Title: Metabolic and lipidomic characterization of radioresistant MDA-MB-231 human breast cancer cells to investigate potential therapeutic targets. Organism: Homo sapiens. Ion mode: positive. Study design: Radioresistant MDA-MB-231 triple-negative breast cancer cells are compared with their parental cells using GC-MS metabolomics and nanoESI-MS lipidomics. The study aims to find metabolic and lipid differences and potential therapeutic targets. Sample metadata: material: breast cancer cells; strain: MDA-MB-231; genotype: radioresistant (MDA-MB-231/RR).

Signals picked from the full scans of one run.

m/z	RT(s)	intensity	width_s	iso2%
762.7	90	3.3e4	2	-
626.9	90	2.8e4	10	-
692.9	90	1.8e4	1	-
630.9	90	1.7e4	2	-
592.8	90	3.2e4	11	-
809.4	90	2.0e4	7	-
775.9	90	2.1e4	12	-
577.6	90	1.9e4	7	-
799.3	90	1.8e4	1	-
836.4	90	1.7e4	9	-
1129.2	90	1.7e4	1	-
894.9	90	2.8e4	8	-
750.2	90	1.9e4	5	-
772.9	90	1.7e4	2	-
1041.2	90	1.6e4	2	-
1155.7	90	2.7e4	0	-
563.4	90	2.4e4	2	-
772.6	90	2.1e4	3	-
792.3	90	2.0e4	6	-
772.2	90	1.8e4	1	-
621.2	90	1.8e4	1	-
703.8	90	2.2e4	7	-
778.3	90	2.1e4	4	-
609.1	91	3.3e4	2	-
1034.7	91	2.4e4	18	-
827.4	91	2.0e4	5	-
807.5	91	1.9e4	3	-
834.1	91	1.8e4	1	-
766.4	91	1.7e4	4	-
985.3	91	2.7e4	8	-
778.3	91	1.9e4	5	-
1169.5	91	1.9e4	1	-
823.1	91	1.9e4	5	-
773.5	91	1.8e4	4	-
808.6	91	2.8e4	4	-
810.5	91	2.7e4	5	-
721.4	91	2.6e4	8	-
747.6	91	2.5e4	7	-
895.6	91	2.4e4	3	-
537.1	91	1.9e4	5	-
626.0	91	1.8e4	1	-
615.3	91	1.7e4	1	-
586.0	91	1.7e4	2	-
776.0	91	1.9e4	2	-
832.9	91	2.6e4	10	-
835.0	91	2.5e4	10	-
796.0	91	2.0e4	14	-
795.7	91	1.9e4	8	-
598.9	91	1.7e4	2	-
752.6	91	1.7e4	2	-
585.2	91	2.6e4	3	-
1037.3	91	2.6e4	1	-
985.5	91	2.4e4	5	-
612.2	91	2.1e4	2	-
831.8	91	1.8e4	6	-
1015.6	91	1.6e4	3	-
799.3	91	2.3e4	13	-
564.1	91	2.2e4	8	-
735.5	91	1.8e4	3	-
782.1	91	1.7e4	3	-
643.3	91	1.7e4	2	-
782.4	91	3.0e4	2	-
775.3	91	2.4e4	6	-
719.7	91	2.2e4	4	-
707.4	91	2.1e4	5	-
685.3	91	1.9e4	4	-
826.5	91	1.9e4	2	-
608.8	92	3.2e4	7	-
733.7	92	3.1e4	4	-
817.2	92	2.6e4	2	-
1035.5	92	2.3e4	18	-
821.4	92	2.2e4	6	-
744.6	92	2.0e4	1	-
1014.8	92	2.0e4	2	-
747.7	92	1.9e4	1	-
685.0	92	1.7e4	6	-
730.5	92	1.7e4	3	-
759.6	92	2.8e4	5	-
986.6	92	2.2e4	3	-
1054.2	92	1.9e4	2	-
564.3	92	1.8e4	1	-
1039.8	92	1.7e4	2	-
782.6	92	3.0e4	5	-
612.5	92	2.0e4	2	-
831.3	92	1.9e4	2	-
769.5	92	1.9e4	3	-
777.0	92	1.8e4	8	-
784.3	92	2.9e4	1	-
817.8	92	2.8e4	5	-
796.2	92	2.4e4	23	-
578.2	92	2.2e4	1	-
813.8	92	2.1e4	1	-
1032.8	92	1.9e4	2	-
812.4	92	1.9e4	7	-
590.8	92	1.9e4	3	-
958.2	92	1.7e4	1	-
829.1	92	1.7e4	1	-
504.6	92	1.6e4	3	-
774.6	92	2.2e4	4	-
785.7	92	2.1e4	1	-
